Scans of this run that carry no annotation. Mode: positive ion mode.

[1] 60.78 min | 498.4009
337.2131 | 5%; 391.7459 | 5%; 406.0812 | 8%; 454.3486 | 4%; 456.1153 | 4%;
481.0615 | 5%; 481.1294 | 100%; 481.3051 | 12%; 481.3377 | 13%; 482.1093 | 6%

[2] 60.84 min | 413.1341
210.2665 | 5%; 278.0834 | 5%; 310.0260 | 5%; 369.0808 | 7%; 374.6946 | 6%;
395.0671 | 14%; 396.0696 | 100%; 396.1280 | 31%; 404.7817 | 12%; 405.2850 | 6%

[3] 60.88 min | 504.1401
384.0504 | 3%; 412.0451 | 15%; 423.2385 | 2%; 458.1350 | 7%; 459.0758 | 3%;
459.1386 | 100%; 459.2803 | 20%; 485.0770 | 3%; 485.9099 | 6%; 487.0934 | 5%

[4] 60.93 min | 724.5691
505.1046 | 6%; 506.1064 | 14%; 523.1137 | 23%; 524.1177 | 51%; 616.1721 | 100%;
631.1515 | 3%; 651.4021 | 3%; 679.1181 | 4%; 679.4124 | 16%

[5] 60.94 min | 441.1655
202.0499 | 4%; 395.0663 | 5%; 412.0931 | 16%; 413.0769 | 100%; 422.1136 | 15%;
423.0613 | 11%; 424.3169 | 3%

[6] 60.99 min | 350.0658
304.0240 | 16%; 322.0345 | 100%; 323.0379 | 5%; 350.0659 | 51%

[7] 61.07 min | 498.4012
201.1036 | 6%; 202.1054 | 4%; 297.0404 | 4%; 298.0445 | 5%; 405.0814 | 11%;
453.1473 | 12%; 453.3449 | 22%; 470.0419 | 6%; 480.1294 | 100%; 481.1054 | 10%

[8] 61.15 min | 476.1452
368.0766 | 6%; 384.0504 | 4%; 413.0770 | 3%; 413.1782 | 3%; 431.0873 | 34%;
441.0717 | 85%; 457.9722 | 9%; 458.0851 | 4%; 458.1350 | 6%; 459.0821 | 100%

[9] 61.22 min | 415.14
175.0031 | 8%; 279.0787 | 8%; 306.0764 | 38%; 333.1371 | 10%; 359.7845 | 7%;
387.0729 | 18%; 396.0696 | 84%; 397.0710 | 100%; 397.1309 | 32%; 397.2701 | 11%

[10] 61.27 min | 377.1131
303.0398 | 3%; 321.0507 | 11%; 331.0713 | 19%; 349.0819 | 100%; 377.1132 | 83%

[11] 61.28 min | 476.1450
368.0769 | 7%; 384.0501 | 60%; 408.0505 | 6%; 432.0906 | 8%; 442.0750 | 62%;
449.0751 | 5%; 450.0602 | 13%; 459.0437 | 6%; 459.0986 | 30%; 460.0857 | 100%

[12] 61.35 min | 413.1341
175.0025 | 11%; 341.0923 | 5%; 342.0761 | 7%; 378.1170 | 3%; 386.0660 | 30%;
395.0661 | 88%; 396.0685 | 100%; 396.1276 | 25%; 397.0551 | 12%; 404.7825 | 4%

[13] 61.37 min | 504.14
384.0504 | 3%; 411.0969 | 6%; 412.0450 | 20%; 458.1349 | 10%; 459.0801 | 8%;
459.1390 | 100%; 459.2802 | 33%; 485.0774 | 6%; 485.9089 | 6%; 487.0930 | 9%

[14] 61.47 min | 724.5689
505.1034 | 13%; 506.1068 | 25%; 523.1141 | 49%; 524.1176 | 100%; 616.1719 | 61%;
661.1116 | 7%; 679.1219 | 5%; 679.4120 | 28%; 696.1284 | 5%; 706.2025 | 7%

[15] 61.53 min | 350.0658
304.0241 | 10%; 322.0345 | 100%; 340.0452 | 2%; 350.0662 | 23%

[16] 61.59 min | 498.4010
215.1275 | 28%; 303.1814 | 8%; 347.2049 | 12%; 435.2586 | 100%; 453.2693 | 45%;
453.3434 | 61%; 470.0396 | 19%; 480.1267 | 71%; 480.9827 | 10%; 481.1027 | 17%

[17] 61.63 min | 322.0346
303.0402 | 26%; 304.0240 | 100%; 322.0345 | 45%

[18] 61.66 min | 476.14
368.0763 | 12%; 408.0516 | 5%; 413.2206 | 4%; 431.0872 | 31%; 441.0716 | 70%;
450.0609 | 11%; 457.9720 | 21%; 458.0880 | 6%; 458.1344 | 9%; 459.0821 | 100%

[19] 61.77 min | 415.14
175.0027 | 23%; 306.0760 | 22%; 333.1357 | 11%; 343.0786 | 12%; 386.0669 | 22%;
387.0702 | 54%; 396.0683 | 66%; 397.0547 | 100%; 397.1296 | 27%; 397.2696 | 17%

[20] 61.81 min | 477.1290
368.0759 | 15%; 384.0503 | 100%; 390.0415 | 10%; 408.0488 | 17%; 432.0888 | 17%;
442.0751 | 41%; 450.0603 | 56%; 459.0429 | 14%; 459.0980 | 46%; 460.0852 | 55%

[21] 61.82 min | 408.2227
117.9951 | 5%; 136.0058 | 6%; 155.0700 | 6%; 259.1176 | 18%; 260.1211 | 34%;
277.1279 | 21%; 278.1316 | 41%; 346.1577 | 30%; 363.1651 | 14%; 364.1684 | 100%

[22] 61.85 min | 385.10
175.0025 | 7%; 234.1777 | 6%; 314.7119 | 6%; 334.7276 | 37%; 335.2292 | 15%;
350.0658 | 13%; 356.0553 | 10%; 366.0613 | 3%; 367.0917 | 5%; 368.0765 | 100%

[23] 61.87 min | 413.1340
175.0025 | 18%; 342.0758 | 9%; 369.0788 | 13%; 386.0662 | 50%; 387.0695 | 10%;
395.0663 | 51%; 396.0672 | 100%; 396.1277 | 62%; 397.0548 | 12%; 404.7838 | 10%

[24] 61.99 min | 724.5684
505.1041 | 20%; 506.1074 | 44%; 523.1144 | 44%; 524.1178 | 100%; 616.1728 | 9%;
679.4111 | 3%; 706.2024 | 7%

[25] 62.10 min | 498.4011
201.1030 | 51%; 202.1063 | 29%; 405.0822 | 8%; 435.2614 | 12%; 453.1434 | 10%;
453.3451 | 50%; 470.0443 | 23%; 480.0873 | 8%; 480.1301 | 100%; 481.1049 | 35%

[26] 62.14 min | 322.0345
303.0402 | 17%; 304.0240 | 100%; 322.0345 | 37%

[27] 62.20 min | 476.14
208.1860 | 8%; 231.0683 | 7%; 368.0764 | 46%; 413.0772 | 11%; 413.1802 | 12%;
431.0873 | 100%; 441.0714 | 43%; 457.9721 | 70%; 458.1338 | 41%; 459.0814 | 53%

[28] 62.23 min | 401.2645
243.1787 | 2%; 337.2121 | 8%; 338.2157 | 21%; 369.2386 | 43%; 370.2418 | 100%;
384.2577 | 5%

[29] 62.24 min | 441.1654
202.0500 | 18%; 265.0604 | 6%; 394.0827 | 9%; 395.0659 | 22%; 412.0930 | 91%;
413.0769 | 100%; 422.1136 | 80%; 423.0616 | 6%; 423.0981 | 10%; 424.3166 | 6%

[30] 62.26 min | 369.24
210.1489 | 21%; 227.1755 | 5%; 228.1595 | 7%; 242.1752 | 8%; 337.2120 | 100%;
351.0692 | 14%; 369.2383 | 14%

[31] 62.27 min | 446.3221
255.1709 | 5%; 269.1486 | 3%; 273.1814 | 4%; 378.0272 | 4%; 429.0714 | 100%;
429.1141 | 4%; 429.2228 | 8%; 429.2837 | 9%; 430.0529 | 3%; 431.0854 | 12%

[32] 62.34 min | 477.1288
368.0768 | 24%; 369.0797 | 9%; 384.0501 | 100%; 432.0898 | 12%; 442.0747 | 11%;
450.0609 | 10%; 459.0466 | 9%; 459.0981 | 44%; 459.1400 | 8%; 460.0846 | 16%

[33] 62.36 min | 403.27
337.2115 | 3%; 338.2157 | 4%; 339.2184 | 15%; 369.2385 | 8%; 370.2419 | 16%;
371.2444 | 100%; 385.0818 | 7%; 385.2602 | 5%

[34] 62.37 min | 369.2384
210.1489 | 8%; 211.1522 | 5%; 227.1755 | 4%; 228.1595 | 5%; 242.1750 | 6%;
243.1785 | 4%; 337.2122 | 89%; 338.2156 | 100%; 351.0693 | 8%; 352.0717 | 12%

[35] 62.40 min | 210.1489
100.1121 | 10%; 111.0441 | 28%; 112.0757 | 9%; 126.0914 | 8%; 128.0706 | 58%;
140.0706 | 24%; 147.1168 | 10%; 182.1539 | 92%; 192.1383 | 38%; 210.1489 | 100%

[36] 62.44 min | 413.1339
254.1386 | 24%; 271.1652 | 75%; 272.1686 | 65%; 381.2025 | 19%; 382.2055 | 29%;
386.0661 | 43%; 395.0661 | 100%; 396.0672 | 92%; 396.1268 | 45%; 396.2224 | 20%

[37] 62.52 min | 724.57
423.3223 | 3%; 505.1030 | 17%; 506.1064 | 35%; 523.1135 | 45%; 524.1168 | 100%;
616.1715 | 18%; 661.1078 | 2%; 679.4111 | 7%; 706.2028 | 5%

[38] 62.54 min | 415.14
175.0027 | 17%; 259.2017 | 100%; 306.0757 | 11%; 342.0773 | 9%; 383.2179 | 82%;
386.0664 | 42%; 387.0700 | 11%; 396.0675 | 96%; 397.0560 | 27%; 397.1299 | 11%

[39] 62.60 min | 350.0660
304.0240 | 15%; 322.0344 | 100%; 323.0378 | 2%; 350.0658 | 55%

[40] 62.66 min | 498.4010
201.1022 | 22%; 202.1051 | 19%; 391.7454 | 6%; 405.0784 | 10%; 435.2352 | 6%;
453.3432 | 28%; 470.0392 | 11%; 480.0862 | 5%; 480.1273 | 100%; 481.1031 | 25%

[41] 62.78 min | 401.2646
337.2121 | 3%; 338.2157 | 17%; 369.2385 | 12%; 370.2418 | 100%; 384.2578 | 5%

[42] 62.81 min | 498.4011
201.1009 | 7%; 337.2098 | 16%; 355.2202 | 9%; 391.7379 | 7%; 454.3450 | 15%;
480.9807 | 11%; 481.1288 | 100%; 481.3010 | 20%; 481.3387 | 18%; 482.1121 | 11%

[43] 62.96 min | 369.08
210.1490 | 2%; 322.0344 | 2%; 337.2122 | 32%; 350.0661 | 100%; 351.0694 | 80%

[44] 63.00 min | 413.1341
175.0027 | 5%; 306.0762 | 9%; 324.0855 | 4%; 378.1160 | 4%; 386.0671 | 13%;
395.0662 | 81%; 396.0693 | 100%; 396.1277 | 32%; 397.0699 | 4%; 404.7835 | 8%

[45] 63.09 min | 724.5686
505.1025 | 13%; 506.1060 | 27%; 523.1131 | 43%; 524.1164 | 100%; 616.1708 | 12%;
679.4105 | 4%; 706.2003 | 4%

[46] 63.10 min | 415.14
259.2018 | 72%; 306.0756 | 29%; 326.9659 | 14%; 333.1364 | 23%; 383.2178 | 68%;
387.0706 | 14%; 396.0695 | 71%; 397.0714 | 100%; 397.1311 | 35%; 397.2345 | 23%

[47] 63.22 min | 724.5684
505.1022 | 7%; 506.1072 | 19%; 507.1098 | 28%; 523.1138 | 14%; 524.1177 | 72%;
525.1203 | 100%; 616.1709 | 10%; 617.1754 | 21%; 680.4140 | 11%; 707.4698 | 14%

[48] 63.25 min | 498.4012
201.1022 | 3%; 202.1058 | 2%; 297.0396 | 3%; 298.0429 | 3%; 405.0798 | 10%;
435.2434 | 2%; 453.3430 | 14%; 462.1146 | 4%; 480.1266 | 100%; 481.1031 | 9%

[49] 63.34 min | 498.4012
159.0913 | 7%; 302.1953 | 12%; 337.2101 | 8%; 355.2236 | 7%; 454.3473 | 10%;
480.9865 | 10%; 481.1278 | 100%; 481.3037 | 13%; 481.3388 | 19%; 482.1067 | 20%

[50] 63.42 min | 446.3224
245.1382 | 23%; 365.1958 | 14%; 365.2314 | 19%; 365.2688 | 29%; 383.2066 | 29%;
383.2433 | 11%; 383.2787 | 18%; 428.0623 | 100%; 429.0709 | 84%; 430.0895 | 71%

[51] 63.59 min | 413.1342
175.0030 | 3%; 306.0759 | 6%; 341.0920 | 4%; 369.0874 | 3%; 378.1158 | 3%;
385.0823 | 4%; 395.0664 | 100%; 396.0696 | 50%; 396.1276 | 29%; 404.7842 | 8%

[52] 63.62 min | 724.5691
505.1055 | 13%; 506.1086 | 31%; 523.1159 | 47%; 524.1192 | 100%; 616.1747 | 9%;
631.1589 | 2%; 679.4138 | 7%; 706.2036 | 5%

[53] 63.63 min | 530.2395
422.1731 | 4%; 440.1249 | 9%; 468.1204 | 5%; 485.0087 | 16%; 485.0637 | 74%;
485.1488 | 12%; 485.1841 | 100%; 486.0767 | 5%; 495.0848 | 5%; 513.0958 | 8%

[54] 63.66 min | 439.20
202.0499 | 16%; 265.0609 | 6%; 331.0712 | 4%; 366.0873 | 7%; 394.0823 | 11%;
395.0662 | 8%; 412.0932 | 100%; 422.1136 | 82%

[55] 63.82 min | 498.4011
215.1277 | 29%; 303.1800 | 7%; 347.2065 | 9%; 405.0806 | 6%; 417.2270 | 5%;
435.2587 | 100%; 453.2694 | 51%; 453.3434 | 6%; 480.1272 | 79%; 481.1026 | 8%

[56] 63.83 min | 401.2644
210.1489 | 5%; 227.1755 | 3%; 228.1595 | 4%; 242.1752 | 7%; 337.2121 | 39%;
369.2382 | 100%; 383.2539 | 6%; 401.2646 | 11%

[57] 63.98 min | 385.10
175.0027 | 16%; 234.1778 | 23%; 277.0034 | 13%; 334.7277 | 59%; 335.2294 | 24%;
350.0660 | 13%; 356.0552 | 33%; 366.0620 | 11%; 367.0925 | 19%; 368.0765 | 100%

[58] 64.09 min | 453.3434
209.1663 | 18%; 210.1503 | 5%; 226.1929 | 10%; 336.2304 | 17%; 343.3091 | 3%;
417.3256 | 4%; 435.3361 | 99%; 436.3394 | 30%; 453.3463 | 100%

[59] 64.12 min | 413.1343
175.0026 | 2%; 323.0812 | 4%; 341.0921 | 4%; 385.0819 | 3%; 395.0664 | 100%;
396.0692 | 10%

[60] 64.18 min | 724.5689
505.1033 | 13%; 506.1064 | 26%; 523.1136 | 44%; 524.1168 | 100%; 616.1716 | 6%;
631.1530 | 2%; 679.1180 | 2%; 679.4119 | 5%; 706.2008 | 5%

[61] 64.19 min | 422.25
377.1131 | 100%

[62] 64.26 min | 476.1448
175.0027 | 8%; 302.1054 | 10%; 368.0762 | 28%; 384.0500 | 99%; 442.0748 | 15%;
449.0771 | 7%; 450.0620 | 9%; 459.0458 | 11%; 459.0977 | 100%; 460.0836 | 24%

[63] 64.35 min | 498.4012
201.1024 | 4%; 387.0687 | 3%; 405.0797 | 9%; 417.2271 | 3%; 435.2555 | 7%;
453.2659 | 2%; 453.3434 | 16%; 470.0399 | 6%; 480.1272 | 100%; 481.1022 | 14%

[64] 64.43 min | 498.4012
159.0921 | 16%; 160.0952 | 12%; 337.2121 | 19%; 454.1041 | 26%; 454.3503 | 14%;
463.2900 | 13%; 480.9860 | 17%; 481.1246 | 100%; 481.3021 | 51%; 482.1064 | 24%

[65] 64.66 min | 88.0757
50.9495 | 4%; 56.9579 | 4%; 58.0646 | 12%; 58.9555 | 4%; 70.0651 | 100%;
71.0491 | 20%

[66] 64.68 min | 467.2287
336.2281 | 7%; 337.2122 | 15%; 354.2386 | 17%; 385.2696 | 5%; 423.0645 | 6%;
439.0558 | 5%; 449.0773 | 4%; 449.1130 | 11%; 449.3123 | 100%; 449.3488 | 7%

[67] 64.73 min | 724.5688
505.1028 | 14%; 506.1060 | 28%; 523.1130 | 43%; 524.1164 | 100%; 616.1702 | 8%;
651.3997 | 2%; 679.4108 | 9%; 706.2009 | 5%

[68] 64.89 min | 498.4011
159.0924 | 5%; 391.7451 | 5%; 405.0822 | 13%; 417.2296 | 5%; 435.2520 | 6%;
453.1306 | 6%; 453.3456 | 18%; 470.0433 | 5%; 480.1295 | 100%; 481.1047 | 19%

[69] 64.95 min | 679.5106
326.2825 | 2%; 336.2306 | 3%; 435.3362 | 8%; 436.3202 | 3%; 452.3629 | 6%;
562.3997 | 3%; 643.4957 | 3%; 661.5062 | 26%; 662.5098 | 11%; 679.5156 | 100%

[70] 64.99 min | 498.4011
302.1961 | 40%; 391.7437 | 25%; 424.3061 | 16%; 454.3481 | 14%; 480.9835 | 23%;
481.1102 | 95%; 481.1262 | 100%; 481.3027 | 30%; 481.3390 | 24%; 482.1072 | 30%

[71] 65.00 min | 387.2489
202.0499 | 2%; 227.1755 | 2%; 337.2122 | 26%; 355.2231 | 30%; 369.0802 | 3%;
369.2384 | 100%

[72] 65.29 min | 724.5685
423.3222 | 2%; 505.1039 | 13%; 506.1068 | 30%; 523.1138 | 37%; 524.1171 | 100%;
616.1716 | 10%; 650.9006 | 2%; 661.1116 | 3%; 679.4120 | 9%; 706.2015 | 5%

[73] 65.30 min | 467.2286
209.1649 | 11%; 326.2799 | 5%; 336.2282 | 6%; 337.2123 | 15%; 354.2388 | 16%;
422.1715 | 4%; 449.1129 | 12%; 449.3122 | 100%; 449.3488 | 6%; 450.2965 | 5%

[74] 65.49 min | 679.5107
326.2825 | 2%; 336.2306 | 4%; 435.3362 | 9%; 436.3201 | 3%; 452.3630 | 6%;
562.3999 | 4%; 643.4959 | 4%; 661.5062 | 39%; 662.5098 | 13%; 679.5156 | 100%

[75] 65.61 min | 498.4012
159.0909 | 11%; 382.2357 | 12%; 392.2432 | 13%; 454.1045 | 18%; 480.9832 | 22%;
481.1033 | 100%; 481.1795 | 17%; 481.3029 | 16%; 481.3390 | 12%; 482.1072 | 22%

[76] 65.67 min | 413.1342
175.0027 | 4%; 323.0812 | 3%; 341.0915 | 4%; 378.1162 | 4%; 385.0819 | 4%;
386.0675 | 4%; 395.0663 | 100%; 396.0691 | 31%; 396.1273 | 21%; 404.7856 | 4%

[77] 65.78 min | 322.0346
303.0403 | 19%; 304.0240 | 100%; 322.0346 | 47%

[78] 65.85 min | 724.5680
423.3213 | 2%; 505.1038 | 11%; 506.1057 | 29%; 523.1130 | 40%; 524.1166 | 100%;
616.1718 | 8%; 679.1220 | 3%; 679.4109 | 10%; 706.2056 | 4%; 706.4559 | 2%

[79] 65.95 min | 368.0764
337.2122 | 26%; 350.0661 | 87%; 351.0693 | 100%

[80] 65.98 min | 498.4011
409.8485 | 7%; 425.3118 | 7%; 435.2396 | 12%; 439.3248 | 7%; 453.2681 | 10%;
453.3430 | 45%; 470.0439 | 9%; 480.1267 | 100%; 480.9845 | 9%; 481.1031 | 44%

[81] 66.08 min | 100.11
66.0076 | 4%; 72.0682 | 100%; 84.9834 | 3%; 93.9057 | 3%

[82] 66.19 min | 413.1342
175.0025 | 4%; 306.0759 | 4%; 323.0809 | 3%; 341.0922 | 5%; 385.0538 | 3%;
385.0819 | 3%; 395.0663 | 100%; 396.0691 | 26%; 396.1273 | 14%; 404.7845 | 4%

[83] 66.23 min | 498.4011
159.0919 | 21%; 337.2127 | 15%; 391.7442 | 19%; 392.2440 | 12%; 454.1062 | 14%;
480.9856 | 21%; 481.1035 | 100%; 481.3018 | 22%; 481.3408 | 11%; 482.1058 | 20%

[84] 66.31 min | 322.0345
303.0403 | 19%; 304.0240 | 100%; 322.0346 | 43%

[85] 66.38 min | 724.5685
265.1073 | 8%; 505.1032 | 15%; 506.1058 | 29%; 523.1132 | 45%; 524.1167 | 100%;
616.1719 | 9%; 650.9006 | 3%; 679.3533 | 13%; 679.4106 | 9%; 706.2010 | 4%

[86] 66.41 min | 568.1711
201.1020 | 26%; 202.1053 | 18%; 343.3069 | 13%; 350.0658 | 41%; 351.0688 | 47%;
368.0763 | 89%; 369.0797 | 100%; 506.1057 | 56%; 524.1165 | 74%; 551.1650 | 80%

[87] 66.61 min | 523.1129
412.0452 | 2%; 505.1032 | 100%; 506.1067 | 11%; 523.1130 | 8%

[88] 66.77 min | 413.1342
175.0026 | 4%; 323.0813 | 4%; 341.0918 | 4%; 385.0540 | 13%; 385.0825 | 2%;
386.0544 | 2%; 395.0664 | 100%; 396.0694 | 15%; 396.1271 | 3%

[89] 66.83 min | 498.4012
159.0923 | 23%; 337.2136 | 16%; 354.2416 | 15%; 382.2345 | 18%; 391.7447 | 29%;
480.9863 | 23%; 481.1060 | 100%; 481.3044 | 44%; 481.3398 | 23%; 482.1093 | 25%

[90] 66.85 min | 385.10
175.0026 | 21%; 277.0034 | 14%; 297.2173 | 27%; 304.0239 | 16%; 334.7276 | 20%;
356.0554 | 100%; 357.0584 | 23%; 366.3116 | 14%; 367.0921 | 12%; 368.0765 | 45%

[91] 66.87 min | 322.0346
303.0402 | 25%; 304.0240 | 100%; 322.0346 | 42%

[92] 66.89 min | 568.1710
201.1031 | 29%; 202.1065 | 20%; 350.0676 | 40%; 351.0709 | 51%; 368.0782 | 80%;
369.0817 | 100%; 453.3467 | 14%; 506.1090 | 59%; 524.1191 | 96%; 551.1677 | 79%

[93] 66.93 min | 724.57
505.1027 | 11%; 506.1059 | 25%; 523.1134 | 39%; 524.1166 | 100%; 616.1707 | 6%;
650.9008 | 3%; 679.4113 | 10%; 706.1979 | 4%; 706.4545 | 2%

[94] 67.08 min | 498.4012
391.7430 | 14%; 409.0227 | 8%; 417.2272 | 12%; 417.2669 | 7%; 435.2372 | 17%;
453.2651 | 8%; 453.3428 | 30%; 480.1275 | 100%; 480.9857 | 11%; 481.1024 | 63%

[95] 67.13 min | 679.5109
336.2307 | 4%; 435.3364 | 8%; 436.3203 | 3%; 452.3631 | 6%; 453.3463 | 2%;
562.3997 | 3%; 643.4961 | 3%; 661.5063 | 32%; 662.5099 | 12%; 679.5158 | 100%

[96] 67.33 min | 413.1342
175.0029 | 3%; 306.0764 | 2%; 323.0814 | 4%; 341.0922 | 5%; 385.0532 | 3%;
385.0817 | 3%; 395.0663 | 100%; 396.0697 | 25%; 396.1277 | 10%; 404.7846 | 2%

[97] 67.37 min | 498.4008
382.2368 | 15%; 391.7452 | 25%; 392.2473 | 12%; 454.1082 | 10%; 454.3500 | 12%;
480.9866 | 22%; 481.1063 | 100%; 481.3055 | 33%; 481.3408 | 23%; 482.1072 | 26%

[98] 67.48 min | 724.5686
505.1035 | 12%; 506.1070 | 28%; 523.1138 | 45%; 524.1171 | 100%; 616.1707 | 9%;
650.8999 | 3%; 679.4114 | 14%; 706.1099 | 3%; 706.2014 | 6%; 707.0981 | 2%

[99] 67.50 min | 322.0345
303.0402 | 31%; 304.0240 | 100%; 322.0347 | 38%

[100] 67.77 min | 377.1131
303.0395 | 3%; 321.0506 | 13%; 331.0712 | 20%; 349.0818 | 100%; 377.1130 | 93%

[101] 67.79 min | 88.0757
50.9179 | 5%; 58.0647 | 11%; 70.0651 | 100%; 71.0492 | 19%; 76.0252 | 5%

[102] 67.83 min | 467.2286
336.2279 | 5%; 337.2122 | 15%; 354.2388 | 17%; 421.9958 | 10%; 423.0637 | 14%;
440.0071 | 3%; 449.0782 | 4%; 449.1127 | 3%; 449.3122 | 100%; 450.2960 | 3%

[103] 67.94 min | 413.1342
175.0028 | 3%; 306.0757 | 8%; 323.0815 | 4%; 341.0923 | 4%; 378.1171 | 5%;
385.0817 | 5%; 395.0663 | 100%; 396.0695 | 53%; 396.1275 | 39%; 404.7843 | 6%

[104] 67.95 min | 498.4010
159.0917 | 11%; 290.9207 | 8%; 391.7433 | 25%; 392.2448 | 19%; 454.3453 | 14%;
480.9851 | 23%; 481.1036 | 100%; 481.3004 | 10%; 481.3379 | 13%; 482.1064 | 33%

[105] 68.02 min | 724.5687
384.1730 | 3%; 505.1035 | 14%; 506.1066 | 33%; 523.1136 | 44%; 524.1172 | 100%;
616.1716 | 10%; 650.9016 | 3%; 679.4109 | 18%; 701.3986 | 3%; 706.2058 | 5%

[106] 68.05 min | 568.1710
201.1023 | 25%; 202.1056 | 16%; 343.3069 | 7%; 350.0660 | 43%; 351.0693 | 46%;
368.0768 | 77%; 369.0801 | 100%; 506.1066 | 59%; 524.1168 | 68%; 551.1652 | 78%

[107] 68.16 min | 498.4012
159.0920 | 8%; 221.0193 | 7%; 222.2023 | 7%; 303.0297 | 8%; 366.2861 | 7%;
391.7450 | 12%; 453.3432 | 85%; 480.1276 | 100%; 480.9852 | 19%; 481.1028 | 51%

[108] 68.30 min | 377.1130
303.0396 | 3%; 321.0505 | 12%; 331.0712 | 19%; 349.0817 | 100%; 377.1130 | 82%

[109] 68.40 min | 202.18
103.0180 | 7%; 108.0444 | 100%; 109.0477 | 30%; 136.0055 | 6%; 145.0497 | 18%;
146.1177 | 8%; 174.0549 | 45%; 184.0758 | 8%; 185.0796 | 7%; 197.9255 | 5%

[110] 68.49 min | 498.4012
159.0919 | 13%; 391.7441 | 25%; 392.2445 | 13%; 454.1483 | 8%; 480.9859 | 26%;
481.1036 | 100%; 481.2982 | 10%; 481.3385 | 13%; 482.0576 | 8%; 482.1075 | 26%

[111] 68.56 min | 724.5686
384.1709 | 3%; 423.3212 | 3%; 505.1032 | 14%; 506.1064 | 31%; 523.1132 | 47%;
524.1169 | 100%; 616.1721 | 12%; 650.9025 | 2%; 679.4109 | 20%; 706.1973 | 6%

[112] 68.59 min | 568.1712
201.1021 | 21%; 202.1053 | 11%; 350.0659 | 28%; 351.0691 | 41%; 368.0763 | 69%;
369.0798 | 100%; 453.3432 | 9%; 506.1061 | 45%; 524.1162 | 81%; 551.1642 | 67%

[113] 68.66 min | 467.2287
210.1492 | 3%; 336.2279 | 6%; 337.2121 | 14%; 354.2390 | 16%; 423.0649 | 3%;
449.0781 | 6%; 449.1132 | 5%; 449.3123 | 100%; 449.3484 | 4%; 450.2974 | 3%

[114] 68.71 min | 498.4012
284.3469 | 7%; 391.7427 | 13%; 435.2040 | 7%; 435.2376 | 12%; 453.1458 | 19%;
453.3077 | 7%; 453.3434 | 100%; 480.1263 | 74%; 480.9848 | 12%; 481.1021 | 45%

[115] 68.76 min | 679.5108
326.2826 | 2%; 336.2307 | 4%; 435.3364 | 9%; 436.3202 | 3%; 452.3631 | 6%;
562.3998 | 3%; 643.4960 | 3%; 661.5063 | 27%; 662.5098 | 11%; 679.5157 | 100%

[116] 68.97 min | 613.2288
201.1022 | 70%; 337.2121 | 13%; 355.2230 | 9%; 369.2381 | 14%; 413.0766 | 17%;
563.3806 | 13%; 568.1724 | 13%; 581.3910 | 21%; 595.1621 | 20%; 595.4065 | 100%

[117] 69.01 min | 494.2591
259.1174 | 37%; 277.1279 | 27%; 345.1541 | 47%; 346.1575 | 47%; 363.1647 | 100%;
364.1682 | 93%; 432.1944 | 31%; 449.2015 | 57%; 450.2048 | 78%; 477.1075 | 54%

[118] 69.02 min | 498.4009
159.0918 | 15%; 391.7430 | 23%; 392.2430 | 9%; 456.0911 | 9%; 463.3060 | 13%;
480.9846 | 22%; 481.1027 | 100%; 481.2971 | 12%; 481.3383 | 13%; 482.1053 | 23%

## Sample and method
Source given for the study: environmental samples
Mass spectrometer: LTQ Orbitrap Velos Pro
Setting: Alex Branch stream
Material: stream water
Time: day 14
Health: hydraulic fracturing impacted
Microcosm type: abiotic
Treatment: DBNPA biocide
Study: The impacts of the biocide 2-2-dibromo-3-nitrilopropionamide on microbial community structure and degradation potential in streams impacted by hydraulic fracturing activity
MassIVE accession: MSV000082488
